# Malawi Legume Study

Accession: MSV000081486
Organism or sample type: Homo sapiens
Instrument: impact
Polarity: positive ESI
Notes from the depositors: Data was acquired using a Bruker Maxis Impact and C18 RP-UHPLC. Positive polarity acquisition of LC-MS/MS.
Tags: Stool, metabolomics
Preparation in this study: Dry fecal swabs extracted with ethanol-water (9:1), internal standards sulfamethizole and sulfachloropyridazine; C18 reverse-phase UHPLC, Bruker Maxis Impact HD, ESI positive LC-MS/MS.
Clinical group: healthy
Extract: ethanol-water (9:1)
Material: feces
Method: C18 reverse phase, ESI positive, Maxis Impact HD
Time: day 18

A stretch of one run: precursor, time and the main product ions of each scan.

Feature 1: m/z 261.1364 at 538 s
large [above 10% of base peak]: 90.972,101.059,120.988,126.025,130.961,134.998,137.076,175.101,191.004,213.019

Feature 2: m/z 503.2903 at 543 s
large [above 10% of base peak]: 80.948,184.891,218.031,252.876,271.013,283.110,344.023,388.857,457.291,501.390

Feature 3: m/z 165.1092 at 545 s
large [above 10% of base peak]: 83.059,124.088,165.111
small [below 10%]: 107.062,123.093,124.830,125.079,125.095,148.089,149.091

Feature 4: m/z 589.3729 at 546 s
large [above 10% of base peak]: 587.547,589.381
small [below 10%]: 81.032,184.884,215.155,216.918,226.952,352.803,494.910,587.404

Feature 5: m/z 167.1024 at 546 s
large [above 10% of base peak]: 124.088,167.099
small [below 10%]: 84.044,108.040,125.084,127.096,149.077,150.096,151.012,164.078

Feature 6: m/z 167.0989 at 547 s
large [above 10% of base peak]: 124.087,125.080,167.097
small [below 10%]: 84.041,85.041,86.042,108.008,108.047,151.010,152.016

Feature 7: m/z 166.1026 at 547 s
large [above 10% of base peak]: 124.087,125.082,148.086
small [below 10%]: 84.043,107.060,122.081,123.089,124.057,125.048,148.049

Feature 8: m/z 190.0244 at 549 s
large [above 10% of base peak]: 87.975,104.006,105.007,122.019,125.071,147.014,148.009,149.084,153.880,172.037

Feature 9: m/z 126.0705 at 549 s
large [above 10% of base peak]: 83.066,84.062,85.036,99.087,108.084,124.088

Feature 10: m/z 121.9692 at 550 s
large [above 10% of base peak]: 121.965
small [below 10%]: 91.926

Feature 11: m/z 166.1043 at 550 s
large [above 10% of base peak]: 124.087,125.070,148.086
small [below 10%]: 84.049,85.040,107.061,108.059,122.093,138.106,151.014

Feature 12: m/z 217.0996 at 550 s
large [above 10% of base peak]: 80.948,82.942,90.977,93.064,175.098

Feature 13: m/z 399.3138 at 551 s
large [above 10% of base peak]: 90.917,95.006,101.076,228.042,284.816,332.856,347.247,352.894,397.173,397.330

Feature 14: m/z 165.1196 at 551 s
large [above 10% of base peak]: 107.058,124.088,125.069,148.088
small [below 10%]: 81.040,84.051,119.974,137.114,147.093,149.072

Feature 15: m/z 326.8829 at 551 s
large [above 10% of base peak]: 90.977,158.964
small [below 10%]: 87.974,159.973,185.071,226.083,258.083,286.961,292.201,325.184

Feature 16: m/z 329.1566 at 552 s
large [above 10% of base peak]: 90.977,124.092,158.966,207.121,329.159
small [below 10%]: 160.920,183.058,203.074,255.121,327.203

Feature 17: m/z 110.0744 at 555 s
large [above 10% of base peak]: 110.072
small [below 10%]: 97.012,106.018

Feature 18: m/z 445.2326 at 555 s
large [above 10% of base peak]: 331.946,399.234,443.248,443.299,443.335,445.239
small [below 10%]: 213.976,243.943,294.948,376.944

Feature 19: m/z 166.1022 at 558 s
large [above 10% of base peak]: 124.086,125.075,125.084
small [below 10%]: 84.044,107.066,122.057,123.096,148.087,150.068,150.087

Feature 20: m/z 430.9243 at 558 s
large [above 10% of base peak]: 90.977,158.967,226.953,429.279,429.319,429.374
small [below 10%]: 147.015,158.942,216.928,429.248

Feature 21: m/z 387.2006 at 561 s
large [above 10% of base peak]: 184.890,218.923,252.875,341.193,385.264,387.199
small [below 10%]: 169.034,318.996,385.150,385.192

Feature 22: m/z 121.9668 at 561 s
large [above 10% of base peak]: 95.059,107.062,121.965

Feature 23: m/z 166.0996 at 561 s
large [above 10% of base peak]: 124.087,125.089,166.099
small [below 10%]: 80.950,84.042,85.042,124.114,125.074,126.019,148.089

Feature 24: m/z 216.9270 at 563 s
large [above 10% of base peak]: 80.948,82.945,90.976,148.973,158.932,165.962,177.118,188.120,190.102,215.127

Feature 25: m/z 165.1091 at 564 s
large [above 10% of base peak]: 124.086,125.078
small [below 10%]: 84.041,107.060,109.077,123.067,123.095,131.076,138.104,148.085

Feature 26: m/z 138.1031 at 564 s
large [above 10% of base peak]: 138.104
small [below 10%]: 83.060,104.038,122.072,122.082

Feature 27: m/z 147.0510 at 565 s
large [above 10% of base peak]: 123.964
small [below 10%]: 104.047,105.952,121.078,121.964,122.969,129.025,130.023,133.959,147.050

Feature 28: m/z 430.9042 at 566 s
large [above 10% of base peak]: 90.976,158.965,184.891,226.949,295.896,362.927,428.302,429.280
small [below 10%]: 198.094,294.942

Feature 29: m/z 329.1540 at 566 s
large [above 10% of base peak]: 90.976,158.963,207.120,329.155
small [below 10%]: 162.911,207.089,223.893,284.176,327.186,327.256

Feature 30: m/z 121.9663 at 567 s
large [above 10% of base peak]: 82.059,106.064,121.966
small [below 10%]: 103.952,105.069

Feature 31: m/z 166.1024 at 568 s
large [above 10% of base peak]: 124.087
small [below 10%]: 81.043,107.008,107.059,123.966,125.074,125.095,148.087,159.852

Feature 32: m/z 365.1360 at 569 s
large [above 10% of base peak]: 90.974,158.964,226.956,365.140
small [below 10%]: 91.980,181.089,195.980,199.181,230.994,363.176

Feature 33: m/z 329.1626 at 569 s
large [above 10% of base peak]: 90.975,158.963,165.110,166.096,198.079,207.121,255.124,269.223,327.178,327.261

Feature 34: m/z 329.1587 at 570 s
large [above 10% of base peak]: 90.976,138.067,329.159
small [below 10%]: 95.087,137.054,153.062,183.067,190.908,263.963,327.111

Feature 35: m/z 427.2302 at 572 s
large [above 10% of base peak]: 90.974,109.099,190.903,203.109,226.956,237.110,240.750,258.012,342.710,425.207

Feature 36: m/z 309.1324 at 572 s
large [above 10% of base peak]: 195.968,307.189,309.132
small [below 10%]: 80.945,83.061,164.044,165.085,292.132,307.129,307.319

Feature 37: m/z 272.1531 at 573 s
large [above 10% of base peak]: 124.048,148.085,149.114,150.087,202.967,211.059,214.107,230.043,230.142,270.285

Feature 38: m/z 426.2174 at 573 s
large [above 10% of base peak]: 90.975,109.104,177.086,184.892,190.905,191.018,206.027,261.079,295.151,338.133

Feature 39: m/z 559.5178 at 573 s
large [above 10% of base peak]: 87.042,199.075,206.147,226.953,333.155,354.884,427.218,515.317,556.369,559.519

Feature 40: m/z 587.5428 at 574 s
large [above 10% of base peak]: 158.963,195.971,226.946,235.965,368.949,418.273,494.895,540.011,584.057,584.387

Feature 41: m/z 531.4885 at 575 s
large [above 10% of base peak]: 90.976,158.964,191.018,226.953,531.491
small [below 10%]: 253.113,315.976,331.949,368.952,436.944

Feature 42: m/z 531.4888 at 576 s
large [above 10% of base peak]: 90.979,226.953,531.487
small [below 10%]: 158.966,195.973,259.002,263.964,331.941,368.962,437.963

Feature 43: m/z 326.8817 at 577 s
large [above 10% of base peak]: 90.976,158.965
small [below 10%]: 87.975,102.065,118.962,160.980,191.014,207.127,241.112,259.021

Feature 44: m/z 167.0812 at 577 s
large [above 10% of base peak]: 124.088,125.074,125.088
small [below 10%]: 81.041,82.025,84.044,85.043,125.055,149.086,150.084

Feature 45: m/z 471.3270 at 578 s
large [above 10% of base peak]: 90.979,140.972,197.082,336.938,469.338,471.333
small [below 10%]: 104.992,183.905,270.980,332.173

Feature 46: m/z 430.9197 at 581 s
large [above 10% of base peak]: 90.974,158.966,226.953,428.309,429.281,429.344
small [below 10%]: 91.983,101.070,368.167,428.264

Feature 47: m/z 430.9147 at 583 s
large [above 10% of base peak]: 90.976,226.952,428.307,429.203,429.282
small [below 10%]: 148.008,158.963,166.129,258.015,267.035

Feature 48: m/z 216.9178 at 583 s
large [above 10% of base peak]: 80.947,90.977,129.102,148.014,148.984,174.099,176.072,176.120,215.091
small [below 10%]: 147.077

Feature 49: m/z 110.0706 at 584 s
large [above 10% of base peak]: 109.075,110.071
small [below 10%]: 109.045,110.094

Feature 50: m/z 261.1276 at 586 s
large [above 10% of base peak]: 261.131
small [below 10%]: 90.975,108.988,113.056,123.115,126.028,132.077,151.098,180.119,259.122

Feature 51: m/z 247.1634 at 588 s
large [above 10% of base peak]: 124.086,125.089,247.165
small [below 10%]: 121.078,156.173,161.103,173.033,188.119,189.110,207.079

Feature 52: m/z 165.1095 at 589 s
large [above 10% of base peak]: 124.087,148.061,148.088
small [below 10%]: 82.063,84.042,110.084,122.091,124.116,125.083,149.087

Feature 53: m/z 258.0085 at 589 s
large [above 10% of base peak]: 85.099,90.977,104.008,155.959,190.017,191.018,226.090
small [below 10%]: 120.053,201.116,216.095

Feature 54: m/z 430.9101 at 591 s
large [above 10% of base peak]: 87.977,90.976,158.965,226.952,428.311,429.249,429.298
small [below 10%]: 150.018,182.889,243.169

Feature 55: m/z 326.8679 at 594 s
large [above 10% of base peak]: 90.976,158.964
small [below 10%]: 137.062,199.984,212.044,223.019,225.119,263.908,283.151,325.203

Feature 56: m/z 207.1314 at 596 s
large [above 10% of base peak]: 80.933,80.949,83.055,123.091,125.108,148.086,150.069,164.120,165.110,166.098

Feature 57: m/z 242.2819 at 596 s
large [above 10% of base peak]: 213.984,242.284
small [below 10%]: 90.971,106.950,107.965,133.076,173.085,173.990,174.994,195.973

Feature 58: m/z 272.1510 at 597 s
large [above 10% of base peak]: 135.004,148.084,230.094,230.144,231.120,272.152
small [below 10%]: 85.076,199.104,237.745,255.117

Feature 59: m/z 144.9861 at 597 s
large [above 10% of base peak]: 121.966,131.963,144.982
small [below 10%]: 85.041,122.970,123.967

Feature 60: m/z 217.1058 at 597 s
large [above 10% of base peak]: 80.946,90.977,217.107
small [below 10%]: 82.940,108.021,136.042,157.077,158.965,176.080,178.080

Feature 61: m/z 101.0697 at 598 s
large [above 10% of base peak]: 83.086,101.071

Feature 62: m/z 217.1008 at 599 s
large [above 10% of base peak]: 80.946,108.985,135.072,136.089,173.101,173.981,173.991,174.106,175.136,176.091

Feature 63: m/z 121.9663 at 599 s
large [above 10% of base peak]: 121.966
small [below 10%]: 106.067

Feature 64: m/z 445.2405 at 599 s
large [above 10% of base peak]: 226.950,443.332,445.241
small [below 10%]: 87.981,107.968,235.135,254.992,263.962,331.953,442.323

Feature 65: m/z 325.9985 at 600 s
large [above 10% of base peak]: 87.978,90.977,158.966,190.022,191.019
small [below 10%]: 155.966,170.108,195.967,240.740,261.147

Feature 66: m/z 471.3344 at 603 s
large [above 10% of base peak]: 471.331
small [below 10%]: 190.015,191.016,200.950,234.020,259.014,305.100,335.982,401.192,432.007

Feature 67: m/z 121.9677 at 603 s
large [above 10% of base peak]: 121.966
small [below 10%]: 83.059,106.069

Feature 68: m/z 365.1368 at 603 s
large [above 10% of base peak]: 90.976,158.964,226.950,298.986,365.135
small [below 10%]: 195.106,195.970,230.984,237.105,295.875

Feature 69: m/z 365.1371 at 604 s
large [above 10% of base peak]: 89.058,90.976,158.967,226.951,249.108,365.137
small [below 10%]: 146.004,151.072,181.057,363.241

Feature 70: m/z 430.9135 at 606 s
large [above 10% of base peak]: 90.976,158.963,226.952,227.956,428.313,429.280,429.319
small [below 10%]: 170.004,306.222,375.147

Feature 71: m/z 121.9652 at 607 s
large [above 10% of base peak]: 121.967
small [below 10%]: 106.308

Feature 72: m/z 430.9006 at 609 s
large [above 10% of base peak]: 90.975,158.964,226.951,428.304,429.284,429.332
small [below 10%]: 170.034,249.012,296.261,301.939

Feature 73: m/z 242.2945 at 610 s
large [above 10% of base peak]: 85.103,99.116,105.005,107.967,173.990,195.969,196.961,204.054,213.992,224.094

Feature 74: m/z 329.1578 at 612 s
large [above 10% of base peak]: 90.977,137.060,158.965,207.123,240.265,329.157
small [below 10%]: 104.999,148.013,181.088,327.149

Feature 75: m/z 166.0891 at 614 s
large [above 10% of base peak]: 124.087,148.089
small [below 10%]: 81.040,84.043,84.057,85.038,122.105,125.088,127.123,133.087

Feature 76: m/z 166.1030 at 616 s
large [above 10% of base peak]: 124.087
small [below 10%]: 81.041,83.061,84.042,107.056,122.071,125.075,148.086,149.086

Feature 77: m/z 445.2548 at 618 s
large [above 10% of base peak]: 158.964,195.971,226.947,233.029,263.960,325.075,341.190,399.938,443.225,443.334

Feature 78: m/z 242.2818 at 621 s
large [above 10% of base peak]: 85.102,242.286
small [below 10%]: 87.975,107.968,145.092,173.987,174.111,195.970,196.037,199.099

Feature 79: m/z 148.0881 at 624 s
large [above 10% of base peak]: 123.965,148.086
small [below 10%]: 80.943,123.926,124.966,133.958

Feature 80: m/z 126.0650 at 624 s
large [above 10% of base peak]: 85.040,124.088,126.065
small [below 10%]: 97.074,106.959,123.964

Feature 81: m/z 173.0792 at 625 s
large [above 10% of base peak]: 130.063,157.057,173.080
small [below 10%]: 114.063,131.065

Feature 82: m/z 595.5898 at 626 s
large [above 10% of base peak]: 195.971,226.954,235.966,263.965,362.921,368.953,386.956,399.945,436.936,504.925

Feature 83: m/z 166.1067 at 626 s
large [above 10% of base peak]: 84.043,124.087,125.083
small [below 10%]: 85.035,107.059,107.078,124.060,136.086,148.086,149.074

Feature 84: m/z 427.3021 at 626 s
large [above 10% of base peak]: 90.977,158.969,226.950,425.217,427.306
small [below 10%]: 126.026,162.995,181.082,223.097,425.275

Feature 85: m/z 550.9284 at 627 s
large [above 10% of base peak]: 80.946,158.967,193.118,216.917,264.270,298.341,391.285,475.401,503.033,549.321

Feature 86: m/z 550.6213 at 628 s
large [above 10% of base peak]: 101.076,162.997,298.340,550.628
small [below 10%]: 111.042,184.984,216.921,264.968,331.955,547.428
